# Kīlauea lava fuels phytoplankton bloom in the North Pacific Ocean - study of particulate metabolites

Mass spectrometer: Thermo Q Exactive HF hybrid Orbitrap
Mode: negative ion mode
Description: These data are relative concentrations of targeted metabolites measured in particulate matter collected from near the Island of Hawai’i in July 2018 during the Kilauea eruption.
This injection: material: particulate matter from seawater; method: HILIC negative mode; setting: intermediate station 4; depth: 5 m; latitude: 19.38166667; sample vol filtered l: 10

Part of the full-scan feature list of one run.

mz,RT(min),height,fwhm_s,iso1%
161.0448,7.94,8.2e4,11,-
234.8722,7.94,7.8e4,6,-
115.0391,7.94,5.9e4,9,-
105.9349,7.95,2.0e5,11,-
152.0346,7.95,1.3e5,35,-
140.0708,7.95,1.2e5,79,-
129.0912,7.95,9.7e4,34,-
61.0359,7.97,2.0e5,31,-
60.9740,7.97,1.4e5,21,-
199.1699,7.97,1.0e5,22,-
61.0268,7.98,2.1e5,17,-
227.7879,7.98,1.5e5,37,-
61.0097,7.98,1.5e5,14,-
87.0076,7.98,7.9e4,8,-
101.0233,7.98,7.5e4,5,-
89.0233,8.00,1.2e5,23,-
60.9672,8.01,3.1e5,26,-
61.0040,8.01,1.0e5,11,-
206.1014,8.01,9.1e4,14,-
283.6297,8.01,8.6e4,48,-
426.8393,8.01,8.5e4,16,-
227.2014,8.01,7.6e4,25,-
60.9568,8.03,2.2e5,41,-
117.0183,8.03,9.1e4,21,-
84.0080,8.04,1.3e5,37,-
136.0395,8.04,1.2e5,14,-
310.9027,8.04,1.2e5,30,-
122.9748,8.04,6.7e4,10,-
154.0865,8.04,5.7e4,9,-
214.0805,8.06,2.9e5,80,-
92.0495,8.06,1.4e5,17,-
355.0986,8.07,7.3e4,8,-
156.9431,8.09,1.9e5,53,-
60.9745,8.09,1.2e5,24,-
61.0097,8.09,1.2e5,19,-
117.0911,8.09,6.8e4,9,-
96.9764,8.11,3.4e5,66,-
127.8964,8.11,1.2e5,22,-
203.0825,8.11,1.1e5,17,-
188.0923,8.12,7.1e4,21,-
61.0269,8.14,1.9e5,21,-
234.8723,8.14,9.2e4,8,-
137.0268,8.14,8.1e4,12,-
238.1089,8.14,6.7e4,6,-
150.9373,8.15,1.6e5,9,-
233.9245,8.15,7.0e4,9,-
336.3278,8.15,6.2e4,14,-
345.1308,8.19,3.7e5,14,-
146.0451,8.19,2.1e5,10,-
214.8327,8.19,1.0e5,26,-
240.0225,8.19,9.6e4,21,-
98.0236,8.19,9.2e4,29,-
192.9109,8.19,5.7e4,9,-
242.0786,8.20,2.0e5,9,-
292.8920,8.20,1.3e5,22,-
178.0365,8.20,1.2e5,14,-
161.0449,8.20,1.2e5,26,-
235.1214,8.20,1.1e5,23,-
134.9597,8.20,9.2e4,24,-
118.9258,8.22,9.3e4,9,-
228.9155,8.22,5.9e4,9,-
136.9359,8.23,8.4e4,17,-
237.8713,8.23,8.2e4,16,-
170.0817,8.23,5.2e4,12,-
411.0903,8.25,9.4e4,20,-
242.1036,8.25,7.6e4,28,-
233.1545,8.25,7.4e4,7,-
115.0391,8.25,6.9e4,5,-
60.8695,8.26,3.8e5,12,-
181.0557,8.26,8.0e4,9,-
235.9538,8.29,1.2e5,26,-
174.9617,8.29,6.9e4,12,-
106.0400,8.32,2.7e5,6,-
214.0817,8.32,2.4e5,4,-
174.9542,8.32,2.1e5,33,-
155.9462,8.32,2.0e5,25,-
127.8964,8.32,8.6e4,16,-
137.9397,8.32,7.2e4,12,-
343.0643,8.32,6.7e4,7,-
173.9569,8.34,3.3e5,46,-
119.0340,8.34,1.2e5,15,-
328.9062,8.34,8.5e4,22,-
212.0167,8.34,8.0e4,13,-
103.9979,8.34,6.7e4,5,-
426.8393,8.34,6.2e4,7,-
256.0864,8.36,1.7e5,16,-
205.9993,8.36,1.2e5,12,-
165.0399,8.36,9.5e4,20,-
88.0029,8.36,8.2e4,7,-
210.9316,8.36,7.9e4,27,-
212.8345,8.36,7.7e4,25,-
61.1146,8.37,3.8e5,14,-
213.0738,8.37,2.2e5,9,-
160.0607,8.37,1.0e5,19,-
107.9331,8.37,8.5e4,22,-
184.0071,8.37,6.2e4,5,-
361.1307,8.39,2.7e5,10,-
172.0235,8.39,2.6e5,11,-
215.1287,8.39,2.2e5,9,-
323.0739,8.39,1.1e5,6,-
61.0062,8.39,8.6e4,14,-
129.0547,8.39,5.1e4,6,-
562.8750,8.40,3.6e5,4,-
82.9530,8.40,3.0e5,4,-
107.0352,8.40,2.8e5,6,-
346.8723,8.40,2.7e5,31,-
101.0233,8.40,2.5e5,16,-
83.0239,8.40,2.3e5,4,-
178.8146,8.40,1.7e5,4,-
120.0445,8.40,9.7e4,13,-
228.0702,8.40,8.3e4,19,-
190.0217,8.40,6.5e4,8,-
164.0347,8.42,2.3e5,23,-
165.0187,8.42,9.8e4,30,-
102.0549,8.43,1.2e5,26,-
234.8723,8.43,9.0e4,15,-
339.0864,8.43,8.2e4,12,-
283.1304,8.48,2.1e5,13,-
61.0091,8.48,1.2e5,9,-
151.0388,8.48,8.3e4,15,-
201.1127,8.49,1.1e5,11,-
117.0184,8.51,6.8e4,17,-
115.0390,8.51,6.2e4,8,-
87.0076,8.51,6.0e4,5,-
338.9099,8.52,5.3e4,8,-
266.7414,8.54,9.3e4,9,-
171.1384,8.54,9.0e4,34,-
60.9740,8.55,1.3e5,13,-
60.8701,8.58,3.8e5,6,-
307.6778,8.58,1.8e5,24,-
61.0094,8.58,1.3e5,7,-
258.7825,8.58,1.3e5,9,-
256.7846,8.58,8.1e4,4,-
306.6785,8.58,7.1e4,5,-
294.6911,8.60,3.5e5,22,-
243.7658,8.60,1.2e5,5,-
61.0094,8.61,1.2e5,18,-
366.6481,8.63,1.8e5,12,-
220.8940,8.64,8.7e4,17,-
203.9027,8.64,8.3e4,5,-
212.8717,8.64,6.9e4,9,-
394.8179,8.66,3.5e5,12,-
364.6489,8.66,1.9e5,14,-
365.6498,8.66,1.1e5,12,-
216.8979,8.66,1.0e5,15,-
238.1277,8.66,8.3e4,6,-
171.8471,8.68,3.0e5,21,-
368.6482,8.68,1.5e5,16,-
393.9132,8.68,1.3e5,12,-
362.6509,8.68,1.2e5,18,-
268.7399,8.68,1.1e5,65,-
382.7107,8.68,9.1e4,7,-
242.1037,8.68,9.0e4,6,-
384.7108,8.68,8.4e4,6,-
124.1209,8.69,1.4e5,23,-
284.7336,8.69,1.3e5,21,-
357.8593,8.69,1.1e5,9,-
302.7855,8.69,1.0e5,12,-
304.6807,8.71,1.7e5,11,-
370.6477,8.71,1.2e5,8,-
196.0645,8.72,1.5e5,21,-
60.9673,8.72,1.5e5,10,-
369.6471,8.72,8.0e4,7,-
205.9005,8.74,1.4e5,18,-
367.6489,8.74,1.2e5,12,-
115.0390,8.74,8.7e4,11,-
302.6815,8.75,2.3e5,16,-
61.0099,8.75,1.1e5,16,-
181.8417,8.77,2.8e5,41,-
151.0254,8.77,1.6e5,11,-
306.6786,8.77,1.1e5,16,-
198.7986,8.77,7.9e4,11,-
179.8437,8.78,3.3e5,43,-
176.8491,8.78,1.6e5,31,-
129.0912,8.78,1.0e5,11,-
233.9321,8.80,9.4e4,16,-
227.7843,8.83,1.6e5,56,-
85.0283,8.83,1.4e5,11,-
88.0028,8.83,1.0e5,25,-
261.7418,8.85,2.6e5,36,-
61.0018,8.85,2.5e5,5,-
80.9021,8.85,1.9e5,22,-
78.9047,8.85,1.7e5,16,-
373.8727,8.85,1.5e5,21,-
61.0267,8.88,2.0e5,52,-
175.8710,8.89,3.8e5,25,-
373.7735,8.89,1.4e5,26,-
282.7123,8.91,3.1e5,37,-
268.7325,8.91,2.9e5,33,-
274.8228,8.91,2.2e5,26,-
371.7760,8.91,1.4e5,9,-
61.0272,8.92,1.8e5,43,-
182.8400,8.92,9.0e4,5,-
80.9289,8.94,2.0e5,26,-
78.9306,8.94,1.5e5,21,-
179.8670,8.96,2.7e5,26,-
60.9571,8.96,1.8e5,12,-
160.8483,8.96,1.2e5,24,-
198.7986,8.96,1.0e5,22,-
276.8206,8.97,2.1e5,28,-
227.7879,8.99,1.7e5,19,-
139.0157,9.02,3.5e5,10,-
338.8223,9.03,1.8e5,7,-
144.0770,9.03,1.7e5,10,-
109.0050,9.03,1.4e5,9,-
169.0976,9.03,9.2e4,14,-
216.8980,9.03,8.7e4,13,-
187.0832,9.05,2.3e5,12,-
322.8368,9.05,1.2e5,8,-
357.8593,9.06,1.1e5,19,-
233.9320,9.06,8.5e4,8,-
176.9042,9.08,9.5e4,8,-
448.8326,9.08,9.0e4,8,-
276.7185,9.09,3.2e5,33,-
61.0169,9.09,3.0e5,10,-
452.8285,9.09,2.5e5,10,-
358.8566,9.09,2.4e5,33,-
450.8304,9.09,2.3e5,11,-
356.8585,9.09,2.2e5,16,-
60.9665,9.09,1.8e5,32,-
218.8961,9.09,1.7e5,18,-
78.9047,9.09,1.2e5,14,-
220.8938,9.09,1.1e5,8,-
61.0019,9.11,2.9e5,7,-
223.8937,9.11,2.8e5,23,-
83.0239,9.11,1.8e5,27,-
364.6488,9.11,1.7e5,18,-
382.6228,9.11,1.5e5,17,-
242.7688,9.11,9.2e4,7,-
61.1145,9.13,3.8e5,6,-
284.7336,9.13,1.2e5,13,-
152.0346,9.13,1.0e5,21,-
253.8839,9.14,2.6e5,47,-
256.8792,9.14,2.1e5,52,-
370.6473,9.14,1.4e5,8,-
362.6508,9.14,1.2e5,8,-
255.8820,9.16,3.1e5,21,-
219.8978,9.16,2.8e5,18,-
282.0849,9.16,1.4e5,6,-
365.6498,9.16,9.3e4,8,-
129.0912,9.16,8.5e4,29,-
151.0254,9.17,2.5e5,6,-
366.6477,9.17,1.9e5,15,-
61.0359,9.17,1.7e5,10,-
367.6487,9.17,1.2e5,12,-
205.9006,9.17,1.2e5,19,-
393.9136,9.17,9.6e4,9,-
380.6248,9.19,1.2e5,20,-
369.6474,9.19,1.1e5,8,-
384.6206,9.19,1.0e5,11,-
60.9670,9.20,1.9e5,8,-
173.0814,9.20,7.5e4,6,-
216.8006,9.22,9.6e4,6,-
393.6656,9.22,5.9e4,7,-
121.0990,9.23,1.1e5,13,-
111.0189,9.23,9.9e4,40,-
283.6297,9.23,7.7e4,25,-
102.0550,9.23,7.6e4,10,-
214.0799,9.25,2.2e5,30,-
201.1128,9.25,1.3e5,6,-
239.1403,9.25,1.3e5,18,-
391.6674,9.25,1.1e5,7,-
389.6697,9.25,1.1e5,7,-
171.1384,9.25,9.6e4,30,-
101.0233,9.25,8.6e4,6,-
103.0390,9.26,1.3e5,40,-
112.9846,9.26,7.7e4,13,-
61.0091,9.28,1.1e5,7,-
306.6785,9.28,1.1e5,12,-
256.7846,9.28,7.9e4,10,-
61.0024,9.29,2.5e5,6,-
266.7416,9.29,1.0e5,18,-
96.9837,9.29,7.5e4,6,-
560.8768,9.31,1.3e5,7,-
85.0284,9.31,1.1e5,38,-
118.9653,9.31,7.8e4,21,-
60.9671,9.33,2.3e5,7,-
258.7826,9.33,1.2e5,12,-
60.9738,9.33,1.1e5,17,-
333.8596,9.33,1.0e5,11,-
146.0451,9.33,8.7e4,8,-
228.0702,9.33,8.4e4,10,-
331.8616,9.34,8.7e4,6,-
165.0187,9.36,3.4e5,37,-
283.6374,9.37,8.2e4,39,-
60.8720,9.37,8.0e4,6,-
103.9978,9.37,5.7e4,8,-
150.9374,9.39,1.2e5,6,-
156.9425,9.39,1.0e5,10,-
284.2682,9.39,9.4e4,39,-
212.8344,9.39,5.4e4,6,-
259.7318,9.40,3.5e5,6,-
257.7340,9.40,3.5e5,6,-
61.0270,9.40,2.1e5,7,-
255.7358,9.40,1.3e5,6,-
134.9597,9.40,1.1e5,12,-
148.9610,9.40,9.9e4,14,-
125.8992,9.42,3.2e5,13,-
194.9055,9.42,2.6e5,27,-
176.8168,9.42,2.5e5,15,-
261.7296,9.42,1.3e5,5,-
109.0397,9.42,9.1e4,9,-
61.1146,9.43,3.4e5,8,-
60.8696,9.43,3.3e5,11,-
127.8964,9.43,1.5e5,6,-
60.9742,9.43,1.2e5,42,-
214.0811,9.45,2.3e5,33,-
215.7813,9.45,2.2e5,6,-
350.8676,9.45,1.3e5,6,-
213.7836,9.46,3.5e5,6,-
180.8124,9.46,2.2e5,12,-
211.7861,9.46,1.8e5,6,-
61.0359,9.46,1.4e5,17,-
74.9926,9.48,3.1e5,40,-
414.1639,9.48,1.6e5,11,-
239.1133,9.48,4.9e4,4,-
61.1146,9.49,3.0e5,18,-
128.8909,9.49,2.5e5,3,-
87.0440,9.49,1.9e5,25,-
299.0988,9.49,1.6e5,11,-
260.9807,9.51,3.0e5,12,-
258.9827,9.53,3.0e5,14,-
98.0237,9.53,6.8e4,11,-
60.9475,9.54,1.5e5,14,-
173.8283,9.54,1.2e5,14,-
252.8386,9.54,8.7e4,11,-
258.8372,9.56,1.1e5,10,-
199.1700,9.56,7.6e4,17,-
182.9296,9.57,1.1e5,10,-
89.0233,9.57,1.1e5,46,-
170.8327,9.57,9.8e4,24,-
152.0346,9.57,8.9e4,11,-
256.0597,9.57,8.4e4,9,-
82.9530,9.57,7.3e4,14,-
115.0391,9.57,7.1e4,45,-
143.0342,9.57,6.6e4,15,-
121.0285,9.59,1.9e5,46,-
132.8993,9.59,1.5e5,34,-
254.0965,9.59,1.3e5,12,-
256.8361,9.59,1.2e5,9,-
208.7890,9.59,1.0e5,5,-
215.0557,9.59,6.3e4,11,-
129.0547,9.59,5.6e4,12,-
179.0556,9.60,1.6e5,15,-
61.0096,9.60,8.4e4,17,-
72.9919,9.60,7.5e4,37,-
255.8376,9.60,7.1e4,10,-
184.9268,9.60,4.5e4,7,-
256.0942,9.62,9.9e4,7,-
88.0029,9.62,9.3e4,28,-
229.1080,9.62,7.4e4,10,-
212.8831,9.62,6.9e4,8,-
254.8364,9.62,6.3e4,8,-
230.9040,9.63,1.7e5,10,-
138.8593,9.63,1.6e5,32,-
141.0661,9.63,1.1e5,8,-
129.0912,9.63,7.8e4,24,-
78.9657,9.63,6.6e4,11,-
164.0347,9.63,6.6e4,19,-
135.8939,9.65,3.4e5,34,-
137.8910,9.65,1.2e5,17,-
338.0060,9.65,1.0e5,13,-
140.0708,9.65,9.1e4,25,-
230.8014,9.65,6.5e4,16,-
174.8387,9.66,3.5e5,14,-
106.0400,9.66,3.4e5,4,-
199.8048,9.66,2.9e5,5,-
160.8415,9.66,2.7e5,4,-
176.8361,9.66,2.2e5,11,-
162.8383,9.66,1.1e5,11,-
107.0352,9.66,1.0e5,7,-
190.8164,9.66,8.4e4,11,-
232.9014,9.66,8.1e4,12,-
331.0482,9.66,6.8e4,10,-
324.0092,9.66,6.7e4,7,-
197.0681,9.66,6.4e4,6,-
173.0814,9.68,2.9e5,7,-
258.0987,9.68,2.1e5,12,-
172.8411,9.68,2.1e5,15,-
211.9310,9.68,1.8e5,20,-
259.9603,9.68,1.4e5,11,-
293.1764,9.68,1.3e5,23,-
340.0033,9.68,1.0e5,14,-
328.1692,9.68,9.8e4,23,-
168.8315,9.68,9.1e4,25,-
61.0043,9.68,7.6e4,26,-
166.8348,9.69,2.2e5,33,-
156.9112,9.69,1.6e5,14,-
261.9575,9.69,1.0e5,7,-
128.0343,9.69,6.8e4,20,-
229.0718,9.69,6.6e4,8,-
195.9785,9.69,4.5e4,5,-
150.0553,9.71,2.4e5,14,-
138.0412,9.71,1.6e5,13,-
245.9634,9.71,7.9e4,9,-
226.0722,9.71,7.5e4,13,-
166.0634,9.71,5.7e4,7,-
61.0170,9.72,3.0e5,5,-
242.1036,9.72,1.9e5,26,-
60.9475,9.72,1.2e5,7,-
